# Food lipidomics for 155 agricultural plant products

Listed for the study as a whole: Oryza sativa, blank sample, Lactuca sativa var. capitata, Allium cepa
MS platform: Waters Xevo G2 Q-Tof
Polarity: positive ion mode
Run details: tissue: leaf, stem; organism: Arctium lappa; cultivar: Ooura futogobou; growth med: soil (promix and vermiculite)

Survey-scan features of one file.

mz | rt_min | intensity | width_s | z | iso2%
871.5918 | 11.87 | 5.0e2 | 4 | - | -
878.8629 | 11.87 | 3.5e2 | 2 | - | -
190.9584 | 11.87 | 7.4e2 | 10 | - | -
716.5155 | 11.87 | 4.3e2 | 4 | - | -
391.2796 | 11.87 | 1.4e3 | 14 | - | -
279.1595 | 11.87 | 5.3e2 | 4 | - | -
142.1251 | 11.87 | 4.5e2 | 1 | - | -
171.1494 | 11.87 | 3.1e2 | 3 | - | -
199.1709 | 11.87 | 2.8e2 | 4 | - | -
409.3708 | 11.89 | 1.4e3 | 2 | - | -
392.2861 | 11.89 | 6.1e2 | 2 | - | -
183.1477 | 11.89 | 3.5e2 | 4 | - | -
714.5017 | 11.90 | 9.0e2 | 2 | - | -
450.3601 | 11.90 | 3.1e2 | 3 | - | -
712.4985 | 11.90 | 6.6e2 | 2 | - | -
111.0882 | 11.90 | 4.8e2 | 1 | - | -
241.2034 | 11.90 | 3.2e2 | 4 | - | -
139.1240 | 11.90 | 2.9e2 | 3 | - | -
919.9068 | 11.90 | 3.0e2 | 3 | - | -
392.2901 | 11.91 | 3.3e2 | 3 | - | -
409.3887 | 11.92 | 1.4e3 | 2 | - | -
147.9307 | 11.92 | 1.1e3 | 5 | - | -
151.1185 | 11.92 | 4.2e2 | 3 | - | -
690.5097 | 11.92 | 8.2e2 | 6 | - | -
125.1072 | 11.93 | 4.8e2 | 2 | - | -
130.0492 | 11.93 | 4.7e2 | 3 | - | -
691.4902 | 11.93 | 2.8e2 | 2 | - | -
118.0843 | 11.94 | 3.2e2 | 2 | - | -
410.3890 | 11.94 | 7.5e2 | 3 | - | -
169.1334 | 11.94 | 6.4e2 | 6 | - | -
835.8050 | 11.94 | 3.8e2 | 2 | 1 | -
131.0288 | 11.95 | 3.2e2 | 1 | - | -
188.9589 | 11.96 | 7.6e2 | 4 | - | -
716.5084 | 11.96 | 3.6e2 | 1 | - | -
114.0900 | 11.96 | 2.8e2 | 3 | - | -
155.1238 | 11.97 | 3.4e2 | 1 | - | -
279.1590 | 11.97 | 3.3e2 | 3 | - | -
794.7825 | 11.97 | 1.1e3 | 5 | 1 | -
712.4886 | 11.97 | 6.3e2 | 9 | - | -
835.7909 | 11.97 | 3.5e2 | 3 | - | -
118.0860 | 11.97 | 3.5e2 | 1 | - | -
688.4860 | 11.97 | 3.5e2 | 4 | - | -
147.9304 | 11.98 | 1.2e3 | 1 | - | -
794.7673 | 11.98 | 5.9e2 | 3 | - | -
183.1452 | 11.98 | 4.9e2 | 2 | - | -
949.9050 | 11.98 | 3.8e2 | 1 | - | -
690.5047 | 11.99 | 7.5e2 | 4 | - | -
697.4817 | 11.99 | 3.8e2 | 3 | - | -
139.1123 | 11.99 | 3.3e2 | 2 | - | -
129.1034 | 11.99 | 4.7e2 | 3 | - | -
713.4849 | 11.99 | 3.7e2 | 3 | - | -
758.5729 | 11.99 | 3.4e2 | 2 | 1 | -
794.7547 | 12.00 | 6.7e2 | 2 | - | -
872.5629 | 12.00 | 3.8e2 | 2 | - | -
575.5100 | 12.00 | 3.1e2 | 5 | - | -
149.0254 | 12.00 | 7.2e2 | 2 | - | -
139.1235 | 12.00 | 3.8e2 | 3 | - | -
279.1558 | 12.00 | 2.8e2 | 4 | - | -
712.5020 | 12.01 | 5.1e2 | 3 | - | -
1571.5409 | 12.01 | 4.8e2 | 4 | - | -
759.5429 | 12.01 | 3.4e2 | 3 | - | -
241.2043 | 12.01 | 4.5e2 | 4 | - | -
688.4951 | 12.02 | 4.1e2 | 5 | - | -
171.1494 | 12.02 | 3.2e2 | 5 | - | -
536.4406 | 12.02 | 3.0e2 | 4 | - | -
836.8121 | 12.03 | 4.8e2 | 2 | - | -
714.4807 | 12.03 | 4.6e2 | 2 | - | -
149.0218 | 12.03 | 7.5e2 | 4 | - | -
695.4618 | 12.03 | 6.8e2 | 2 | - | -
1572.5248 | 12.03 | 5.5e2 | 5 | 1 | -
158.1519 | 12.04 | 3.5e2 | 1 | - | -
114.0914 | 12.04 | 2.8e2 | 3 | - | -
714.5107 | 12.04 | 1.2e3 | 15 | - | -
690.5125 | 12.04 | 1.2e3 | 4 | - | -
169.1305 | 12.04 | 5.6e2 | 2 | - | -
795.7814 | 12.04 | 4.8e2 | 7 | - | -
872.5769 | 12.05 | 4.2e2 | 2 | - | -
392.2850 | 12.05 | 5.1e2 | 2 | - | -
1571.5248 | 12.06 | 5.0e2 | 4 | - | -
413.2605 | 12.06 | 3.7e2 | 2 | - | -
715.5300 | 12.06 | 5.3e2 | 1 | - | -
171.1460 | 12.06 | 3.0e2 | 2 | - | -
1573.5489 | 12.07 | 4.7e2 | 3 | - | -
836.8121 | 12.07 | 4.0e2 | 2 | - | -
758.5659 | 12.07 | 3.8e2 | 6 | - | -
872.6018 | 12.08 | 6.6e2 | 2 | - | -
114.0899 | 12.08 | 4.8e2 | 1 | - | -
199.1711 | 12.08 | 3.4e2 | 2 | - | -
1365.3127 | 12.08 | 3.5e2 | 2 | - | -
151.1222 | 12.09 | 5.0e2 | 3 | - | -
691.4929 | 12.09 | 4.5e2 | 3 | - | -
690.5020 | 12.09 | 1.1e3 | 5 | - | -
696.4814 | 12.09 | 5.5e2 | 2 | - | -
427.3794 | 12.09 | 3.8e2 | 2 | - | -
190.9566 | 12.11 | 8.5e2 | 16 | - | -
712.4952 | 12.11 | 4.9e2 | 3 | - | -
167.0304 | 12.11 | 3.0e2 | 5 | - | -
871.5695 | 12.12 | 1.1e3 | 2 | - | -
719.4627 | 12.12 | 3.7e2 | 1 | - | -
697.4791 | 12.12 | 3.5e2 | 1 | - | -
1571.5488 | 12.12 | 3.5e2 | 2 | - | -
575.4998 | 12.12 | 3.1e2 | 5 | - | -
125.1041 | 12.13 | 4.9e2 | 2 | - | -
190.9605 | 12.13 | 5.8e2 | 2 | - | -
111.0888 | 12.13 | 3.8e2 | 3 | - | -
716.5299 | 12.13 | 3.2e2 | 3 | - | -
155.1171 | 12.13 | 3.0e2 | 2 | - | -
171.1456 | 12.14 | 3.1e2 | 3 | - | -
794.7758 | 12.15 | 5.1e2 | 4 | 1 | -
835.8044 | 12.15 | 3.6e2 | 1 | - | -
712.4789 | 12.15 | 4.9e2 | 3 | - | -
171.1301 | 12.15 | 4.2e2 | 2 | - | -
691.5051 | 12.15 | 3.6e2 | 3 | - | -
130.0491 | 12.15 | 3.3e2 | 1 | - | -
241.2065 | 12.16 | 4.0e2 | 2 | - | -
1571.5105 | 12.16 | 4.0e2 | 2 | - | -
199.1711 | 12.16 | 3.4e2 | 4 | - | -
427.3750 | 12.16 | 3.3e2 | 4 | - | -
149.9304 | 12.17 | 1.2e3 | 2 | - | -
139.1261 | 12.18 | 3.6e2 | 3 | - | -
171.1479 | 12.18 | 4.8e2 | 1 | - | -
871.5702 | 12.18 | 6.5e2 | 3 | - | -
872.5915 | 12.18 | 4.4e2 | 4 | - | -
893.5428 | 12.18 | 4.2e2 | 4 | - | -
139.1188 | 12.18 | 4.2e2 | 1 | - | -
697.4654 | 12.19 | 4.3e2 | 3 | - | -
835.7978 | 12.20 | 3.6e2 | 3 | - | -
241.2033 | 12.21 | 5.0e2 | 2 | - | -
427.3828 | 12.21 | 3.8e2 | 2 | - | -
392.2871 | 12.21 | 3.5e2 | 3 | - | -
712.5035 | 12.21 | 3.5e2 | 2 | - | -
784.5781 | 12.21 | 3.6e2 | 1 | - | -
139.1236 | 12.21 | 3.0e2 | 2 | - | -
111.0918 | 12.21 | 3.6e2 | 3 | - | -
392.2783 | 12.21 | 3.0e2 | 3 | - | -
690.5153 | 12.23 | 7.7e2 | 3 | - | -
715.5133 | 12.23 | 3.2e2 | 3 | - | -
713.4901 | 12.23 | 3.0e2 | 3 | - | -
188.9602 | 12.23 | 7.2e2 | 4 | - | -
149.9234 | 12.23 | 4.6e2 | 2 | - | -
697.4795 | 12.23 | 3.6e2 | 2 | - | -
170.1285 | 12.24 | 1.1e3 | 15 | - | -
169.1340 | 12.24 | 6.1e2 | 5 | - | -
712.4924 | 12.24 | 5.3e2 | 7 | - | -
147.9294 | 12.25 | 1.1e3 | 2 | - | -
139.1192 | 12.25 | 4.1e2 | 2 | - | -
392.2978 | 12.25 | 3.7e2 | 2 | - | -
171.1435 | 12.25 | 4.4e2 | 2 | - | -
125.1079 | 12.25 | 4.3e2 | 2 | - | -
1366.3037 | 12.25 | 3.5e2 | 2 | - | -
716.5018 | 12.25 | 2.9e2 | 3 | - | -
536.4372 | 12.26 | 4.6e2 | 4 | - | -
183.1489 | 12.26 | 4.6e2 | 1 | - | -
207.1552 | 12.27 | 4.8e2 | 2 | - | -
871.5834 | 12.27 | 4.7e2 | 2 | - | -
129.1017 | 12.28 | 4.6e2 | 4 | - | -
871.5644 | 12.28 | 5.7e2 | 3 | - | -
155.1161 | 12.28 | 3.0e2 | 4 | - | -
782.5664 | 12.28 | 3.0e2 | 2 | - | -
149.0231 | 12.29 | 7.0e2 | 11 | - | -
111.0935 | 12.29 | 3.7e2 | 2 | - | -
893.5185 | 12.30 | 6.8e2 | 2 | - | -
147.9242 | 12.30 | 3.7e2 | 3 | - | -
872.5891 | 12.30 | 5.7e2 | 3 | 1 | -
207.1604 | 12.30 | 3.6e2 | 2 | - | -
758.5572 | 12.31 | 4.3e2 | 2 | - | -
713.4834 | 12.31 | 2.8e2 | 3 | - | -
822.7983 | 12.32 | 4.0e2 | 2 | 1 | -
715.5340 | 12.33 | 5.3e2 | 2 | - | -
688.4880 | 12.33 | 4.5e2 | 5 | - | -
183.1456 | 12.33 | 3.9e2 | 4 | - | -
139.1232 | 12.33 | 3.3e2 | 5 | - | -
147.9297 | 12.34 | 7.4e2 | 2 | - | -
410.3757 | 12.34 | 6.4e2 | 2 | - | -
537.4231 | 12.34 | 3.8e2 | 1 | - | -
690.5083 | 12.34 | 1.0e3 | 8 | - | -
118.0868 | 12.34 | 4.0e2 | 1 | - | -
167.0316 | 12.34 | 3.6e2 | 5 | - | -
149.0285 | 12.35 | 4.9e2 | 2 | - | -
712.4735 | 12.35 | 4.6e2 | 2 | - | -
171.1424 | 12.35 | 4.3e2 | 2 | - | -
392.2907 | 12.35 | 3.7e2 | 3 | - | -
171.1478 | 12.35 | 4.4e2 | 4 | - | -
691.5107 | 12.35 | 3.4e2 | 3 | - | -
780.5521 | 12.35 | 3.0e2 | 3 | - | -
716.5271 | 12.36 | 3.0e2 | 6 | - | -
863.8230 | 12.37 | 3.7e2 | 3 | - | -
139.1199 | 12.37 | 3.3e2 | 2 | - | -
392.2864 | 12.37 | 3.2e2 | 2 | - | -
714.4932 | 12.37 | 1.0e3 | 1 | - | -
118.0825 | 12.37 | 3.5e2 | 4 | - | -
697.4827 | 12.37 | 2.8e2 | 2 | - | -
695.4576 | 12.37 | 3.6e2 | 3 | - | -
575.5086 | 12.38 | 3.1e2 | 4 | - | -
871.5852 | 12.39 | 5.5e2 | 2 | - | -
207.1600 | 12.39 | 2.9e2 | 3 | - | -
427.3839 | 12.39 | 2.9e2 | 2 | - | -
1366.3015 | 12.39 | 2.8e2 | 2 | - | -
167.0285 | 12.40 | 4.3e2 | 2 | - | -
893.5291 | 12.40 | 4.1e2 | 3 | - | -
279.1565 | 12.40 | 3.9e2 | 5 | - | -
688.4938 | 12.40 | 3.8e2 | 8 | - | -
715.5124 | 12.40 | 3.4e2 | 4 | - | -
188.9605 | 12.41 | 7.1e2 | 2 | - | -
190.9561 | 12.41 | 6.7e2 | 4 | - | -
688.4765 | 12.41 | 3.5e2 | 3 | - | -
170.1281 | 12.42 | 9.7e2 | 12 | - | -
536.4438 | 12.42 | 2.9e2 | 2 | - | -
149.9302 | 12.42 | 9.3e2 | 5 | - | -
199.1653 | 12.42 | 3.5e2 | 2 | - | -
149.0239 | 12.43 | 8.9e2 | 4 | - | -
125.1117 | 12.43 | 2.9e2 | 2 | - | -
392.2848 | 12.43 | 5.0e2 | 3 | - | -
872.5525 | 12.43 | 2.9e2 | 2 | - | -
129.1029 | 12.44 | 2.9e2 | 1 | - | -
695.4627 | 12.44 | 3.7e2 | 2 | - | -
183.1470 | 12.45 | 6.3e2 | 2 | - | -
535.4307 | 12.45 | 3.4e2 | 2 | - | -
409.3839 | 12.46 | 1.2e3 | 5 | - | -
536.4348 | 12.46 | 5.0e2 | 4 | - | -
691.5102 | 12.46 | 3.2e2 | 6 | - | -
209.0815 | 12.46 | 3.0e2 | 2 | - | -
130.0538 | 12.47 | 3.0e2 | 2 | - | -
907.8987 | 12.47 | 4.1e2 | 3 | - | -
114.0919 | 12.47 | 2.9e2 | 2 | - | -
129.0976 | 12.48 | 4.1e2 | 2 | - | -
139.1244 | 12.48 | 3.8e2 | 4 | - | -
111.0916 | 12.48 | 5.3e2 | 3 | - | -
171.1491 | 12.48 | 2.9e2 | 4 | - | -
170.1604 | 12.49 | 3.5e2 | 2 | - | -
279.1656 | 12.49 | 3.1e2 | 6 | - | -
717.4414 | 12.49 | 3.0e2 | 4 | - | -
190.9595 | 12.49 | 1.1e3 | 3 | - | -
149.9321 | 12.49 | 7.4e2 | 4 | - | -
690.5005 | 12.49 | 9.6e2 | 4 | - | -
692.5219 | 12.49 | 4.8e2 | 2 | - | -
872.5604 | 12.50 | 3.6e2 | 2 | - | -
147.9316 | 12.52 | 1.0e3 | 15 | - | -
871.5714 | 12.52 | 5.6e2 | 1 | - | -
410.3888 | 12.52 | 4.1e2 | 6 | - | -
697.4497 | 12.52 | 3.4e2 | 2 | - | -
118.0861 | 12.52 | 4.1e2 | 3 | - | -
167.0315 | 12.52 | 3.9e2 | 6 | - | -
392.2983 | 12.52 | 3.6e2 | 2 | - | -
279.1578 | 12.53 | 3.0e2 | 2 | - | -
149.0238 | 12.53 | 1.1e3 | 3 | - | -
125.1095 | 12.53 | 4.8e2 | 1 | - | -
688.4826 | 12.53 | 3.7e2 | 4 | - | -
695.4502 | 12.54 | 4.2e2 | 2 | - | -
871.5571 | 12.54 | 4.2e2 | 4 | - | -
872.5733 | 12.54 | 3.8e2 | 2 | - | -
871.5901 | 12.54 | 3.0e2 | 2 | - | -
188.2019 | 12.54 | 2.9e2 | 2 | - | -
171.1529 | 12.55 | 3.4e2 | 2 | - | -
188.9581 | 12.55 | 8.2e2 | 12 | - | -
169.1352 | 12.55 | 4.9e2 | 5 | - | -
894.5300 | 12.55 | 3.0e2 | 2 | - | -
128.1078 | 12.56 | 4.0e2 | 3 | - | -
715.5022 | 12.56 | 3.4e2 | 5 | - | -
114.0919 | 12.57 | 3.6e2 | 1 | - | -
169.1314 | 12.57 | 6.6e2 | 4 | - | -
139.1235 | 12.57 | 3.8e2 | 2 | - | -
241.2007 | 12.58 | 3.5e2 | 3 | - | -
207.1530 | 12.59 | 3.1e2 | 4 | - | -
149.0223 | 12.59 | 7.4e2 | 3 | - | -
782.5700 | 12.59 | 3.2e2 | 1 | - | -
695.4738 | 12.60 | 3.2e2 | 2 | - | -
147.9279 | 12.60 | 1.0e3 | 2 | - | -
712.4883 | 12.60 | 8.5e2 | 3 | 1 | -
111.0937 | 12.60 | 2.9e2 | 4 | - | -
111.0904 | 12.61 | 4.8e2 | 3 | - | -
183.1464 | 12.61 | 4.2e2 | 3 | - | -
129.0995 | 12.61 | 3.4e2 | 2 | - | -
207.1583 | 12.61 | 2.9e2 | 3 | - | -
691.5209 | 12.61 | 4.1e2 | 5 | - | -
125.1073 | 12.61 | 4.0e2 | 3 | - | -
118.0858 | 12.62 | 4.1e2 | 6 | - | -
697.4485 | 12.62 | 3.5e2 | 1 | - | -
716.5174 | 12.62 | 3.3e2 | 1 | - | -
139.1202 | 12.62 | 3.1e2 | 5 | - | -
894.5242 | 12.63 | 6.6e2 | 1 | - | -
149.0156 | 12.63 | 4.2e2 | 2 | - | -
717.4398 | 12.64 | 3.3e2 | 4 | - | -
713.5091 | 12.65 | 3.8e2 | 2 | - | -
129.1019 | 12.65 | 3.6e2 | 3 | - | -
171.1511 | 12.65 | 3.6e2 | 2 | - | -
712.5078 | 12.65 | 3.1e2 | 2 | - | -
169.1336 | 12.66 | 7.6e2 | 7 | - | -
171.1432 | 12.66 | 6.8e2 | 2 | - | -
139.1238 | 12.66 | 3.0e2 | 2 | - | -
688.4980 | 12.66 | 4.8e2 | 2 | - | -
118.0861 | 12.66 | 4.5e2 | 2 | - | -
716.5209 | 12.66 | 3.2e2 | 2 | - | -
691.5098 | 12.67 | 3.9e2 | 1 | - | -
575.5099 | 12.67 | 2.8e2 | 2 | - | -
190.9497 | 12.67 | 4.9e2 | 2 | - | -
688.4760 | 12.67 | 3.3e2 | 4 | - | -
696.4524 | 12.68 | 4.4e2 | 2 | - | -
241.1984 | 12.69 | 5.1e2 | 2 | - | -
147.9308 | 12.70 | 9.4e2 | 3 | - | -
697.4733 | 12.70 | 4.1e2 | 2 | - | -
695.4555 | 12.71 | 5.5e2 | 3 | - | -
128.1039 | 12.71 | 3.6e2 | 2 | - | -
155.1190 | 12.71 | 2.9e2 | 5 | - | -
392.2965 | 12.71 | 3.3e2 | 2 | - | -
713.5009 | 12.71 | 3.0e2 | 2 | - | -
170.1254 | 12.72 | 8.5e2 | 3 | - | -
715.4925 | 12.72 | 4.9e2 | 3 | - | -
241.2041 | 12.72 | 2.9e2 | 2 | - | -
190.9582 | 12.73 | 1.4e3 | 4 | - | -
170.1297 | 12.73 | 8.1e2 | 6 | - | -
715.5052 | 12.73 | 7.1e2 | 5 | - | -
139.1239 | 12.73 | 3.1e2 | 2 | - | -
715.5354 | 12.74 | 3.2e2 | 1 | - | -
690.5015 | 12.74 | 1.3e3 | 5 | 1 | -
391.2815 | 12.74 | 6.7e2 | 7 | - | -
717.4499 | 12.74 | 4.3e2 | 3 | - | -
575.5084 | 12.74 | 4.1e2 | 3 | - | -
716.5187 | 12.76 | 4.1e2 | 6 | - | -
714.5063 | 12.76 | 1.4e3 | 11 | - | -
713.4901 | 12.76 | 3.5e2 | 1 | - | -
190.9543 | 12.77 | 7.6e2 | 3 | - | -
111.0912 | 12.77 | 4.8e2 | 5 | - | -
129.1041 | 12.77 | 3.0e2 | 4 | - | -
688.4956 | 12.78 | 8.0e2 | 3 | - | -
719.4570 | 12.78 | 3.6e2 | 5 | - | -
118.0831 | 12.78 | 3.0e2 | 6 | - | -
715.5155 | 12.78 | 5.7e2 | 3 | - | -
129.1001 | 12.78 | 4.0e2 | 2 | - | -
741.4976 | 12.78 | 2.9e2 | 2 | - | -
712.4913 | 12.79 | 9.0e2 | 8 | - | -
188.9578 | 12.79 | 8.1e2 | 4 | - | -
689.4825 | 12.79 | 3.8e2 | 2 | - | -
688.4860 | 12.80 | 4.3e2 | 5 | - | -
710.4815 | 12.80 | 3.7e2 | 1 | - | -
575.4999 | 12.80 | 5.5e2 | 2 | - | -
697.4738 | 12.80 | 3.4e2 | 5 | - | -
144.9833 | 12.81 | 3.8e2 | 2 | - | -
169.1308 | 12.82 | 4.1e2 | 1 | - | -
129.1015 | 12.82 | 3.2e2 | 1 | - | -
111.0828 | 12.83 | 4.9e2 | 3 | - | -
712.4932 | 12.83 | 1.2e3 | 2 | - | -
170.1248 | 12.84 | 4.2e2 | 2 | - | -
118.0820 | 12.84 | 5.3e2 | 2 | - | -
170.1320 | 12.85 | 6.2e2 | 2 | - | -
149.0189 | 12.85 | 5.6e2 | 2 | - | -
792.5625 | 12.85 | 3.5e2 | 1 | - | -
690.5130 | 12.86 | 1.2e3 | 4 | - | -
186.0425 | 12.86 | 2.9e2 | 2 | - | -
118.0853 | 12.87 | 3.7e2 | 2 | - | -
149.9304 | 12.88 | 9.9e2 | 17 | - | -
688.4703 | 12.88 | 3.9e2 | 2 | - | -
171.1499 | 12.88 | 3.2e2 | 4 | - | -
129.1020 | 12.89 | 3.6e2 | 5 | - | -
139.1183 | 12.89 | 3.0e2 | 3 | - | -
147.9303 | 12.89 | 1.2e3 | 10 | - | -
712.4920 | 12.89 | 7.1e2 | 5 | - | -
190.9538 | 12.89 | 6.1e2 | 2 | - | -
697.4737 | 12.89 | 4.8e2 | 2 | - | -
188.9581 | 12.90 | 7.9e2 | 10 | - | -
714.5049 | 12.91 | 1.0e3 | 4 | 1 | 24
170.1279 | 12.92 | 7.2e2 | 4 | - | -
715.4942 | 12.92 | 4.8e2 | 2 | 1 | -
171.1450 | 12.94 | 3.2e2 | 2 | - | -
735.4315 | 12.94 | 3.1e2 | 2 | - | -
186.0437 | 12.95 | 4.9e2 | 2 | - | -
118.0866 | 12.95 | 8.0e2 | 1 | - | -
200.0575 | 12.95 | 7.3e2 | 2 | - | -
691.5196 | 12.95 | 4.5e2 | 2 | - | -
205.0766 | 12.96 | 3.5e2 | 3 | - | -
712.4677 | 12.96 | 3.2e2 | 3 | - | -
186.0403 | 12.97 | 6.4e2 | 1 | - | -
710.4930 | 12.97 | 3.4e2 | 2 | - | -
147.9288 | 12.98 | 1.0e3 | 1 | - | -
714.5112 | 13.00 | 6.6e2 | 3 | - | -
190.9561 | 13.01 | 8.7e2 | 3 | - | -
167.0123 | 13.02 | 2.9e2 | 2 | - | -
200.0598 | 13.02 | 4.6e2 | 3 | - | -
1275.7110 | 13.02 | 3.3e2 | 3 | 1 | -
147.9270 | 13.03 | 5.8e2 | 2 | - | -
714.5041 | 13.04 | 5.5e2 | 2 | - | -
167.0090 | 13.04 | 3.4e2 | 2 | - | -
171.1494 | 13.04 | 3.7e2 | 4 | - | -
131.1064 | 13.04 | 3.5e2 | 1 | - | -
149.9305 | 13.05 | 8.8e2 | 6 | - | -
716.5159 | 13.05 | 2.8e2 | 1 | - | -
691.5062 | 13.06 | 5.0e2 | 2 | - | -
118.0853 | 13.08 | 4.9e2 | 2 | - | -
688.4922 | 13.08 | 3.1e2 | 5 | - | -
149.9268 | 13.11 | 8.3e2 | 2 | - | -
103.9555 | 13.11 | 5.0e2 | 1 | - | -
170.1246 | 13.11 | 3.4e2 | 2 | - | -
1276.3893 | 13.14 | 3.4e2 | 3 | - | -
200.0601 | 13.16 | 2.9e2 | 3 | - | -
690.4977 | 13.17 | 4.2e2 | 2 | - | -
103.9539 | 13.18 | 3.9e2 | 1 | - | -
188.9596 | 13.19 | 8.2e2 | 3 | - | -
147.9297 | 13.21 | 9.9e2 | 6 | - | -
170.1307 | 13.22 | 4.8e2 | 7 | - | -
186.0458 | 13.22 | 3.2e2 | 2 | - | -
